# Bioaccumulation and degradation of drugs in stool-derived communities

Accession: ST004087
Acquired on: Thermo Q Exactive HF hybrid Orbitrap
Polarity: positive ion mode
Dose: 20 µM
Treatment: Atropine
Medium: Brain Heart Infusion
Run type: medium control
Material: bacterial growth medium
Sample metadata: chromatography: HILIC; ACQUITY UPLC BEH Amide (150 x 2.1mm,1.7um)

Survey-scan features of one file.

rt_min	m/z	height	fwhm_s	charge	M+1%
2.88	626.3870	6.4e5	2	-	-
2.88	349.1903	5.5e5	2	-	-
2.88	313.6971	4.7e5	2	-	-
2.88	241.1294	3.6e5	2	-	-
2.89	357.2496	3.9e6	2	1	14
2.89	179.1284	3.7e6	2	2	16
2.89	369.2497	3.6e6	2	1	17
2.89	185.1284	3.2e6	2	2	17
2.89	375.2236	3.2e6	7	1	17
2.89	360.6874	2.5e6	3	2	41
2.89	294.1672	2.0e6	2	-	-
2.89	400.2553	1.6e6	2	-	-
2.89	416.2615	1.6e6	5	-	-
2.89	425.7245	1.2e6	2	2	36
2.89	111.5591	1.2e6	2	-	-
2.89	589.2824	1.0e6	3	-	-
2.89	198.0874	9.9e5	3	-	-
2.89	521.2764	8.8e5	2	2	57
2.89	147.5873	8.7e5	2	-	-
2.89	111.5615	8.0e5	2	-	-
2.89	174.1601	7.6e5	3	-	-
2.89	229.1547	6.4e5	2	-	-
2.89	460.2755	6.4e5	2	-	-
2.89	414.2099	6.0e5	2	-	-
2.89	250.1655	5.8e5	3	-	-
2.89	612.3715	5.2e5	2	-	-
2.89	318.2025	4.7e5	4	-	-
2.89	224.1394	4.6e5	3	-	-
2.89	224.6230	4.2e5	3	-	-
2.89	280.1649	3.5e5	2	-	-
2.89	549.3032	3.7e6	2	1	27
2.89	180.0866	2.1e6	3	-	-
2.89	345.1768	1.8e6	3	-	-
2.89	388.2555	1.3e6	6	-	-
2.89	383.2039	1.3e6	5	-	-
2.89	462.2194	1.2e6	3	-	-
2.89	546.2400	1.1e6	4	1	37
2.89	412.2187	8.4e5	2	-	-
2.89	386.2035	6.5e5	2	-	-
2.89	61.5446	6.0e5	3	-	-
2.89	318.6770	6.0e5	2	-	-
2.89	764.3647	6.0e5	2	-	-
2.89	68.5460	5.5e5	2	-	-
2.89	548.2933	5.2e5	2	-	-
2.89	421.1929	5.1e5	3	-	-
2.89	295.0960	5.0e5	2	-	-
2.89	247.1782	4.5e5	2	-	-
2.89	499.2991	4.3e5	4	-	-
2.89	68.5472	3.8e5	2	-	-
2.90	679.3522	4.4e6	2	1	35
2.90	205.0819	4.1e6	4	1	9
2.90	338.1823	3.9e6	2	1	20
2.90	331.2087	3.7e6	2	1	17
2.90	189.1346	3.4e6	2	-	-
2.90	163.0714	3.1e6	2	-	-
2.90	382.6860	2.8e6	2	2	33
2.90	402.2461	2.2e6	4	1	21
2.90	348.1403	2.1e6	2	-	-
2.90	374.2396	2.1e6	7	-	-
2.90	422.2502	2.0e6	3	1	20
2.90	275.1551	1.8e6	2	-	-
2.90	631.2756	1.7e6	2	-	-
2.90	312.1667	1.5e6	3	-	-
2.90	413.7626	1.4e6	2	-	-
2.90	225.1234	1.0e6	2	-	-
2.90	504.2487	9.3e5	2	-	-
2.90	802.4458	9.3e5	2	-	-
2.90	485.7720	9.2e5	2	2	39
2.90	188.1392	9.0e5	2	-	-
2.90	406.1819	9.0e5	2	-	-
2.90	489.2765	8.3e5	2	-	-
2.90	455.2247	8.1e5	4	1	34
2.90	547.2905	7.9e5	2	-	-
2.90	370.1723	6.9e5	2	-	-
2.90	474.2672	6.6e5	5	-	-
2.90	257.1607	6.4e5	2	-	-
2.90	363.2009	6.3e5	3	-	-
2.90	275.1352	6.0e5	3	-	-
2.90	323.1449	5.1e5	4	-	-
2.90	278.6764	4.3e5	2	-	-
2.90	437.2142	4.1e5	2	-	-
2.90	346.2087	4.0e5	5	-	-
2.90	444.2085	3.6e5	2	-	-
2.90	116.0344	4.1e6	2	-	-
2.90	328.1061	3.4e6	2	-	-
2.90	373.1717	3.0e6	2	1	18
2.90	74.0241	2.0e6	2	-	-
2.90	201.0870	1.5e6	2	-	-
2.90	545.2555	9.8e5	2	-	-
2.90	489.2305	8.0e5	4	-	-
2.90	581.8151	7.6e5	2	-	-
2.90	368.6976	7.4e5	2	2	44
2.90	187.0714	6.7e5	3	-	-
2.90	522.2664	6.5e5	3	-	-
2.90	729.0296	4.9e5	2	-	-
2.90	263.6347	4.9e5	2	-	-
2.90	621.8184	4.5e5	2	2	81
2.90	418.1929	4.0e5	3	-	-
2.90	409.2076	3.3e5	4	-	-
2.91	310.1761	4.5e6	2	1	13
2.91	259.1400	3.4e6	4	1	10
2.91	561.2513	1.3e6	3	1	43
2.91	405.7110	1.2e6	2	2	39
2.91	411.1613	7.2e5	2	-	-
2.91	389.2156	7.2e5	2	-	-
2.91	339.1401	6.3e5	4	-	-
2.91	523.2249	5.7e5	2	-	-
2.91	208.0817	5.7e5	2	-	-
2.91	401.7266	5.5e5	2	-	-
2.91	306.6894	4.7e5	2	-	-
2.91	449.1879	4.6e5	4	-	-
2.91	185.1158	4.4e5	2	-	-
2.91	350.1556	4.4e5	2	-	-
2.91	304.6516	4.1e5	3	-	-
2.91	176.0918	3.6e5	2	-	-
2.91	365.1832	3.4e5	3	-	-
2.91	396.1613	3.3e5	2	-	-
2.92	305.1454	4.2e6	2	-	-
2.92	295.1136	4.0e6	2	1	13
2.92	303.2027	3.9e6	3	1	13
2.92	324.0592	3.8e6	2	1	8
2.92	204.0979	2.8e6	2	-	-
2.92	178.0709	2.7e6	2	-	-
2.92	133.5843	2.7e6	2	-	-
2.92	282.1183	2.6e6	2	-	-
2.92	192.0866	2.4e6	2	-	-
2.92	250.0922	1.9e6	2	-	-
2.92	220.0816	1.8e6	2	-	-
2.92	274.1034	1.6e6	2	-	-
2.92	259.0925	1.4e6	2	-	-
2.92	112.0508	1.2e6	2	-	-
2.92	238.0921	1.1e6	2	-	-
2.92	556.2987	1.0e6	2	2	55
2.92	408.2096	9.9e5	2	-	-
2.92	306.1296	9.0e5	4	-	-
2.92	324.1839	8.6e5	2	-	-
2.92	546.2892	8.0e5	2	-	-
2.92	378.1507	7.9e5	2	-	-
2.92	590.2990	7.8e5	3	2	78
2.92	249.1452	7.7e5	2	-	-
2.92	264.1189	7.6e5	2	-	-
2.92	283.1525	6.6e5	2	-	-
2.92	265.1947	6.5e5	4	-	-
2.92	347.1563	6.4e5	3	-	-
2.92	317.1454	6.3e5	2	-	-
2.92	476.2711	6.1e5	4	-	-
2.92	222.0971	6.0e5	2	-	-
2.92	700.3260	5.7e5	4	-	-
2.92	302.1346	5.4e5	2	-	-
2.92	390.9202	5.3e5	2	-	-
2.92	388.1829	5.2e5	3	-	-
2.92	886.4144	5.0e5	2	-	-
2.92	666.6625	4.2e5	2	3	96
2.92	294.1546	3.9e5	2	-	-
2.92	334.1246	3.6e5	2	-	-
2.92	197.0922	3.5e5	2	-	-
2.92	222.6444	3.3e5	5	-	-
2.92	279.1978	3.3e5	4	-	-
2.92	253.1295	4.3e6	2	1	11
2.92	143.1054	3.7e6	2	-	-
2.92	262.1035	2.8e6	2	-	-
2.92	136.5896	2.6e6	2	-	-
2.92	285.2034	2.6e6	2	-	-
2.92	161.1284	2.0e6	2	-	-
2.92	646.3231	1.9e6	2	3	140
2.92	231.0976	1.3e6	4	-	-
2.92	313.1746	1.3e6	1	-	-
2.92	309.1293	9.9e5	3	-	-
2.92	253.0854	9.6e5	2	-	-
2.92	292.1028	9.0e5	2	-	-
2.92	381.7108	8.9e5	2	-	-
2.92	344.2005	7.4e5	2	-	-
2.92	435.1726	6.8e5	2	-	-
2.92	436.2406	6.7e5	2	-	-
2.92	342.1774	4.8e5	3	-	-
2.92	380.2031	4.6e5	2	-	-
2.92	762.4145	4.2e5	2	-	-
2.92	171.1128	4.0e5	2	-	-
2.92	125.0711	3.9e5	7	-	-
2.92	441.2096	3.7e5	2	-	-
2.93	361.2082	1.1e6	4	-	-
2.93	361.2193	1.0e6	2	-	-
2.93	404.2504	8.7e5	4	-	-
2.93	334.1801	7.7e5	2	-	-
2.93	440.2380	7.2e5	2	-	-
2.93	389.1665	6.3e5	3	-	-
2.93	195.1233	4.6e5	2	-	-
2.93	445.2768	4.4e5	2	-	-
2.94	272.1717	4.0e6	3	1	16
2.94	234.1084	3.3e6	4	-	-
2.94	157.0743	3.3e6	2	-	-
2.94	364.0652	3.1e6	2	-	-
2.94	476.1990	2.9e6	2	-	-
2.94	589.3095	1.5e6	3	2	58
2.94	221.0769	1.1e6	2	-	-
2.94	251.1919	8.2e5	3	-	-
2.94	400.7186	8.0e5	2	-	-
2.94	95.0607	7.3e5	2	-	-
2.94	152.0567	5.3e5	2	-	-
2.94	421.1866	5.2e5	2	-	-
2.94	199.6236	4.1e5	2	-	-
2.94	111.0555	3.9e5	2	-	-
2.95	446.2607	3.1e6	2	1	20
2.95	675.2831	1.9e6	2	-	-
2.95	260.1719	1.6e6	2	-	-
2.95	675.3297	1.4e6	2	-	-
2.95	261.1193	1.3e6	2	-	-
2.95	582.3015	1.3e6	3	2	56
2.95	193.0819	1.1e6	2	-	-
2.95	252.1342	1.0e6	2	-	-
2.95	414.2457	1.0e6	2	-	-
2.95	695.6730	9.9e5	3	3	129
2.95	408.2343	8.4e5	4	-	-
2.95	290.2074	8.3e5	3	-	-
2.95	83.0608	7.6e5	2	-	-
2.95	533.2927	7.4e5	2	-	-
2.95	272.1898	6.8e5	2	-	-
2.95	82.0533	6.6e5	2	-	-
2.95	170.0927	6.6e5	1	-	-
2.95	265.2387	6.2e5	4	-	-
2.95	427.2304	5.4e5	2	-	-
2.95	213.1348	5.1e5	2	-	-
2.95	74.0605	3.7e5	4	-	-
2.95	158.0924	3.9e6	2	-	-
2.95	457.2768	2.4e6	3	-	-
2.95	257.1972	2.4e6	2	-	-
2.95	336.1401	1.6e6	3	-	-
2.95	400.2303	1.3e6	3	-	-
2.95	181.1565	1.1e6	3	-	-
2.95	241.1293	7.7e5	2	-	-
2.95	574.8066	6.1e5	2	-	-
2.95	517.2737	4.9e5	5	-	-
2.96	174.1349	1.3e6	2	-	-
2.96	315.2028	1.2e6	3	-	-
2.96	112.0871	1.1e6	3	-	-
2.96	322.7082	1.0e6	3	-	-
2.96	388.2306	6.9e5	5	-	-
2.96	275.1790	6.3e5	3	-	-
2.96	114.1027	5.3e5	2	-	-
2.96	418.2423	3.5e5	3	-	-
2.96	138.1365	2.7e6	2	-	-
2.96	372.2240	2.6e6	2	-	-
2.96	263.0873	2.2e6	3	-	-
2.96	577.2465	2.0e6	2	-	-
2.96	147.6142	1.5e6	2	-	-
2.96	360.2242	1.5e6	4	-	-
2.96	146.6139	1.4e6	2	-	-
2.96	101.1076	1.3e6	2	-	-
2.96	313.1868	1.1e6	3	-	-
2.96	191.0662	9.3e5	2	-	-
2.96	92.1313	9.2e5	2	-	-
2.96	131.0835	8.7e5	2	-	-
2.96	438.7357	8.1e5	3	-	-
2.96	734.8709	7.2e5	2	-	-
2.96	475.2876	6.2e5	4	-	-
2.96	258.1870	6.1e5	4	-	-
2.96	398.2398	5.7e5	2	-	-
2.96	113.0712	5.6e5	4	-	-
2.96	329.1935	4.8e5	4	-	-
2.96	232.1195	4.5e5	4	-	-
2.96	90.0917	4.4e5	8	-	-
2.96	434.2604	3.4e5	4	-	-
2.96	517.2968	3.2e5	3	-	-
2.97	490.2145	3.0e6	3	1	23
2.97	396.2366	2.7e6	2	2	40
2.97	317.1930	1.9e6	3	-	-
2.97	293.2184	1.7e6	2	-	-
2.97	70.0657	1.1e6	4	-	-
2.97	229.6760	7.7e5	1	-	-
2.97	431.2610	6.5e5	4	-	-
2.97	390.2348	6.3e5	3	-	-
2.97	611.3046	5.7e5	4	-	-
2.97	371.6631	5.3e5	2	-	-
2.97	301.1870	4.8e5	3	-	-
2.97	261.6610	3.6e5	4	-	-
2.98	430.2411	3.7e6	2	1	19
2.98	289.1871	3.0e6	2	-	-
2.98	257.2336	3.0e6	3	1	11
2.98	494.3087	2.0e6	4	-	-
2.98	669.3515	9.0e5	3	-	-
2.98	112.0758	8.6e5	3	-	-
2.98	411.2168	7.3e5	2	-	-
2.98	102.0916	6.1e5	4	-	-
2.98	609.2983	4.1e5	2	-	-
2.98	82.0656	3.7e5	4	-	-
2.98	247.6579	2.6e6	3	-	-
2.98	257.1792	1.2e6	3	-	-
2.98	533.2750	1.1e6	2	-	-
2.99	321.1406	3.7e6	2	1	11
2.99	213.0982	2.8e6	4	1	15
2.99	391.1460	2.2e6	2	-	-
2.99	257.1245	2.2e6	4	-	-
2.99	391.2010	2.0e6	2	1	23
2.99	285.1195	1.7e6	3	-	-
2.99	260.0530	1.4e6	2	-	-
2.99	147.0819	1.2e6	3	-	-
2.99	657.3287	1.1e6	2	2	59
2.99	347.2042	1.1e6	3	-	-
2.99	231.6227	9.4e5	2	-	-
2.99	447.2571	9.2e5	4	-	-
2.99	534.2517	9.0e5	2	-	-
2.99	558.3247	8.4e5	2	-	-
2.99	493.1777	7.3e5	2	-	-
2.99	402.2339	6.8e5	3	-	-
2.99	213.1347	6.1e5	2	-	-
2.99	219.1470	6.1e5	2	-	-
2.99	439.5900	5.8e5	2	-	-
2.99	80.0499	4.9e5	7	-	-
2.99	239.6478	4.3e5	2	-	-
2.99	633.3449	4.2e5	4	-	-
2.99	443.2616	3.6e5	4	-	-
2.99	127.0868	3.6e5	4	-	-
3.00	319.1977	2.8e6	3	-	-
3.00	262.1034	2.1e6	3	-	-
3.00	375.1989	2.0e6	2	-	-
3.00	219.1341	1.7e6	2	-	-
3.00	522.7646	1.6e6	2	2	66
3.00	662.8232	1.4e6	3	2	87
3.00	416.2255	1.4e6	2	-	-
3.00	314.1463	1.2e6	3	-	-
3.00	221.0770	1.1e6	2	-	-
3.00	695.3422	1.1e6	2	2	66
3.00	477.7516	8.1e5	2	2	65
3.00	267.1565	6.6e5	3	-	-
3.00	406.1573	6.4e5	3	-	-
3.00	64.0327	6.3e5	3	-	-
3.00	249.0718	6.1e5	3	-	-
3.00	437.2458	5.4e5	2	-	-
3.00	318.1771	5.1e5	2	-	-
3.00	298.1818	4.7e5	3	-	-
3.00	503.2824	4.4e5	2	-	-
3.00	287.1484	4.2e5	2	-	-
3.00	258.1743	4.1e5	2	-	-
3.00	285.6899	4.0e5	3	-	-
3.00	467.2911	3.9e5	2	-	-
3.00	588.2926	3.9e5	3	2	90
3.00	311.6872	3.7e5	3	-	-
3.00	358.1725	3.5e5	2	-	-
3.00	64.0884	3.4e5	2	-	-
3.00	347.1928	3.5e6	3	1	18
3.00	208.6527	3.3e6	3	2	19
3.00	319.1615	2.1e6	3	-	-
3.00	251.1665	1.9e6	3	2	30
3.00	388.2919	1.8e6	4	1	19
3.00	416.2982	1.3e6	3	1	20
3.00	523.7533	1.2e6	3	2	50
3.00	489.2665	1.2e6	3	1	34
3.00	578.7959	1.1e6	2	2	63
3.00	662.3176	1.0e6	2	-	-
3.00	376.1462	6.2e5	3	-	-
3.00	418.2293	6.2e5	2	-	-
3.00	429.2458	6.0e5	3	-	-
3.00	291.1740	5.1e5	2	-	-
3.00	377.2153	5.0e5	2	-	-
3.00	353.1751	4.8e5	2	-	-
3.00	301.2054	4.8e5	2	-	-
3.00	458.2382	4.7e5	3	-	-
3.00	340.1979	3.7e5	6	-	-
3.00	461.2719	3.6e5	4	-	-
3.00	548.2924	3.6e5	2	-	-
3.00	406.2184	3.6e5	3	-	-
3.01	270.1198	3.2e6	2	1	9
3.01	266.1788	3.0e6	2	2	26
3.01	333.1883	2.1e6	3	-	-
3.01	649.8197	2.0e6	3	2	62
3.01	194.6496	1.9e6	3	2	14
3.01	222.6557	1.6e6	3	-	-
3.01	294.1482	1.5e6	2	-	-
3.01	473.2723	1.3e6	3	-	-
3.01	244.1715	7.9e5	3	-	-
3.01	230.1682	7.4e5	3	-	-
3.01	322.1545	6.9e5	2	-	-
3.01	349.2069	6.6e5	3	-	-
3.01	225.6448	6.1e5	2	-	-
3.01	323.2003	5.7e5	3	-	-
3.01	459.3292	5.3e5	3	-	-
3.01	445.3136	5.1e5	4	-	-
3.01	211.6418	4.8e5	2	-	-
3.01	448.2398	4.5e5	3	-	-
3.01	457.7750	4.0e5	2	-	-
3.01	342.1410	3.6e5	3	-	-
3.01	405.7453	3.4e5	3	-	-
3.01	500.2835	3.3e5	2	-	-
3.02	377.1305	3.6e6	2	1	17
3.02	318.1297	1.7e6	4	-	-
3.02	361.1831	1.5e6	3	-	-
3.02	467.7412	1.5e6	2	2	48
3.02	346.2086	1.1e6	4	-	-
3.02	277.1507	1.1e6	2	-	-
3.02	163.1078	9.8e5	2	-	-
3.02	215.6479	9.6e5	3	-	-
3.02	237.1758	8.2e5	3	-	-
3.02	473.3450	8.2e5	2	-	-
3.02	374.2152	8.0e5	3	-	-
3.02	654.3583	7.1e5	2	1	32
3.02	405.2104	6.8e5	2	-	-
3.02	409.7349	6.2e5	3	-	-
3.02	287.2441	6.1e5	2	-	-
3.02	294.6890	4.1e5	3	-	-
3.02	434.2371	3.6e5	2	-	-
